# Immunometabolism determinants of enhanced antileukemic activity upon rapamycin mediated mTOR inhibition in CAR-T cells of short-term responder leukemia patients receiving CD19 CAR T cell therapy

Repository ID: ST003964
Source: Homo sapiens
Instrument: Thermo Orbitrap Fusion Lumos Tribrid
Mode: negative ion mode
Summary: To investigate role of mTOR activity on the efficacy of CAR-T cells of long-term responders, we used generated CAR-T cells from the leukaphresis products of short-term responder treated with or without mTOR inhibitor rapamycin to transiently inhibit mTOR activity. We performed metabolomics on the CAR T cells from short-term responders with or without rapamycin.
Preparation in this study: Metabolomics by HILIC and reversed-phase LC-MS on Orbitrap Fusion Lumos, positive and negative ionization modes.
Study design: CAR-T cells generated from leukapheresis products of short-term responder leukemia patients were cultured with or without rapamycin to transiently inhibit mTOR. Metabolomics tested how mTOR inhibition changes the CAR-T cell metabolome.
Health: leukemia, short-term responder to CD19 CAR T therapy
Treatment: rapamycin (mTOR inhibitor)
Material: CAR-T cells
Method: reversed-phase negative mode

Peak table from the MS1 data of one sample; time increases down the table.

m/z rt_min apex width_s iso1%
320.016 5.24 1.5e5 13 -
356.003 5.24 1.4e5 15 -
387.001 5.24 1.1e5 17 -
318.017 5.24 1.0e5 14 -
544.067 5.24 1.0e5 13 -
312.009 5.24 7.3e4 15 -
387.088 5.24 6.6e4 8 -
476.080 5.24 5.9e5 11 21
223.034 5.24 1.5e5 13 -
664.145 5.24 1.4e5 9 33
420.046 5.24 1.3e5 12 -
368.996 5.24 1.2e5 15 -
293.014 5.24 1.1e5 13 -
384.069 5.24 7.3e4 10 21
353.139 5.25 4.5e5 9 -
295.033 5.25 4.4e5 12 11
421.054 5.25 2.4e5 10 18
148.049 5.25 1.7e5 9 -
352.009 5.25 1.2e5 10 19
141.913 5.25 1.1e5 13 -
618.139 5.25 1.1e5 9 -
393.085 5.25 8.9e4 8 -
687.280 5.25 8.2e4 6 38
714.238 5.25 8.0e4 6 -
321.010 5.25 7.9e4 13 -
784.221 5.25 6.7e4 7 44
437.095 5.25 6.7e4 8 -
311.005 5.26 6.5e5 15 -
123.946 5.26 2.3e5 12 -
447.127 5.26 2.2e5 9 21
567.203 5.26 2.2e5 7 28
301.050 5.26 1.9e5 13 12
499.069 5.26 1.9e5 10 22
559.167 5.26 1.8e5 7 29
586.128 5.26 1.5e5 8 31
355.116 5.26 1.5e5 8 17
415.110 5.26 1.4e5 8 -
498.062 5.26 1.2e5 13 -
317.018 5.26 1.2e5 13 -
181.070 5.26 1.2e5 8 -
715.232 5.26 1.1e5 7 -
399.132 5.26 1.1e5 8 31
627.155 5.26 7.7e4 8 -
401.121 5.26 7.3e4 9 19
435.078 5.26 6.6e4 9 26
439.090 5.27 6.3e5 8 23
386.085 5.27 3.7e5 8 -
507.077 5.27 1.4e5 10 25
103.920 5.27 1.4e5 11 -
247.998 5.27 1.3e5 12 -
421.127 5.27 1.1e5 9 20
363.021 5.27 9.4e4 15 -
164.072 5.27 8.8e4 9 -
506.161 5.27 8.7e4 7 26
619.145 5.27 8.2e4 8 27
254.008 5.27 7.5e4 8 17
428.080 5.27 7.1e4 10 -
251.992 5.27 6.8e4 8 -
309.998 5.28 4.3e5 15 -
291.019 5.28 1.7e5 14 -
369.037 5.28 9.0e4 13 -
354.143 5.28 8.2e4 8 -
281.044 5.28 7.4e4 13 -
308.985 5.30 7.6e4 16 20
313.006 5.31 9.4e4 16 -
135.902 5.39 7.6e4 230 -
215.869 5.44 2.8e5 226 -
352.854 5.46 1.6e5 226 -
225.897 5.46 3.1e5 227 4
219.846 5.46 1.0e5 227 -
209.834 5.52 9.8e4 195 -
125.873 5.58 9.5e4 226 -
217.866 5.59 1.8e5 226 -
307.856 5.59 1.0e5 227 -
227.895 5.59 9.9e4 228 -
303.914 5.59 7.8e4 227 -
158.979 5.60 2.2e5 69 -
146.923 5.60 6.8e4 228 -
209.927 5.63 7.0e4 230 -
285.909 5.65 1.6e5 229 -
257.914 5.67 1.1e5 229 -
157.863 5.68 7.1e4 117 -
205.840 5.71 3.3e5 195 -
207.837 5.71 3.2e5 195 -
197.808 5.71 2.3e5 109 -
195.811 5.71 1.7e5 112 -
199.805 5.71 1.1e5 123 -
420.841 5.76 7.4e4 225 -
192.929 5.77 9.0e4 230 -
315.864 5.78 9.9e4 227 -
197.903 5.78 7.6e4 227 -
229.874 5.90 9.0e4 227 -
371.901 5.92 8.6e4 226 -
239.903 6.18 2.4e5 229 -
142.947 6.29 9.1e4 62 -
145.931 6.45 4.3e5 26 -
145.931 6.79 4.2e5 13 -
180.900 6.81 1.2e5 227 -
146.939 6.82 4.2e5 44 -
145.931 6.98 4.1e5 68 -
395.115 7.41 1.9e5 33 -
165.075 7.43 4.7e5 33 10
237.096 7.43 1.8e5 32 -
146.939 7.64 4.3e5 27 2
146.939 7.91 4.1e5 14 -
188.908 8.15 1.4e5 227 -
196.941 8.16 2.7e5 230 -
172.937 8.16 1.8e5 229 -
199.936 8.17 1.6e5 230 25
145.931 8.21 3.8e5 3 -
154.947 8.31 8.9e4 229 -
266.924 8.31 7.0e4 227 -
146.939 8.34 4.0e5 13 -
154.974 8.48 1.0e5 89 -
145.931 8.49 4.1e5 55 -
114.952 8.49 1.6e5 230 -
197.940 8.50 2.5e5 230 -
142.947 8.50 1.2e5 168 -
200.933 8.51 1.9e5 230 -
152.979 8.51 1.2e5 96 -
248.919 8.57 1.9e5 227 -
170.942 8.58 3.2e5 230 -
258.916 8.58 1.1e5 228 -
247.963 8.61 8.3e4 51 -
751.233 8.62 9.8e4 6 64
230.956 8.65 1.9e5 92 -
994.313 8.67 1.9e5 5 89
171.028 8.72 8.5e4 49 -
334.911 8.73 1.1e5 226 -
232.029 8.87 3.5e5 5 9
102.949 8.88 9.1e4 230 -
146.961 8.89 7.5e4 237 -
218.103 8.97 5.3e5 4 10
190.929 8.99 7.0e5 230 -
178.978 9.00 1.6e5 230 -
326.903 9.00 7.5e4 225 -
706.137 9.01 2.4e5 7 25
158.979 9.01 2.3e5 163 -
265.851 9.01 7.4e4 227 -
242.944 9.03 1.2e5 228 -
146.939 9.04 4.2e5 45 -
172.868 9.04 7.5e4 227 -
256.955 9.05 1.0e5 117 -
248.961 9.05 1.2e5 227 -
206.973 9.06 2.4e5 139 -
126.881 9.11 7.7e4 227 -
170.871 9.12 1.1e5 227 -
162.839 9.13 3.5e5 201 -
160.842 9.14 3.7e5 111 -
257.819 9.14 1.5e5 59 -
164.836 9.14 1.3e5 94 -
152.117 9.14 9.2e4 5 -
173.046 9.15 1.1e5 16 -
318.983 9.15 1.0e5 3 -
309.028 9.15 8.6e4 3 -
326.991 9.15 7.7e4 3 -
303.011 9.15 7.0e4 4 -
285.964 9.16 1.4e5 9 -
267.998 9.16 1.0e5 9 -
240.967 9.17 2.9e5 7 -
315.906 9.17 2.3e5 6 -
424.048 9.17 1.5e5 7 -
166.051 9.17 1.0e5 22 -
565.137 9.17 9.3e4 7 -
261.000 9.17 8.1e4 7 -
275.936 9.18 7.0e5 7 -
277.933 9.18 4.5e5 7 -
105.074 9.18 2.2e5 2 -
371.159 9.18 1.7e5 4 -
583.100 9.18 1.3e5 6 -
132.868 9.18 1.3e5 221 -
575.092 9.18 1.0e5 6 -
242.964 9.18 9.4e4 7 -
258.007 9.18 9.2e4 7 -
236.049 9.18 8.2e4 7 -
260.003 9.18 7.9e4 7 -
271.967 9.18 6.6e4 6 -
233.993 9.19 2.1e5 6 12
361.064 9.19 1.4e5 5 -
175.057 9.19 7.8e4 6 -
455.046 9.19 7.6e4 7 -
296.961 9.19 7.5e4 6 -
249.048 9.19 7.5e4 6 -
501.167 9.19 7.1e4 5 -
555.105 9.19 6.7e4 6 -
593.056 9.19 6.6e4 5 -
250.996 9.20 7.4e5 8 4
363.079 9.20 5.8e5 6 23
209.029 9.20 5.6e5 6 -
355.057 9.20 3.9e5 5 -
172.049 9.20 3.7e5 6 -
327.107 9.20 3.4e5 5 -
133.060 9.20 3.2e5 5 -
346.110 9.20 3.1e5 5 -
392.037 9.20 2.8e5 5 -
354.065 9.20 2.7e5 5 31
561.118 9.20 2.0e5 5 -
211.026 9.20 1.9e5 6 -
149.065 9.20 1.7e5 5 -
189.027 9.20 1.6e5 6 -
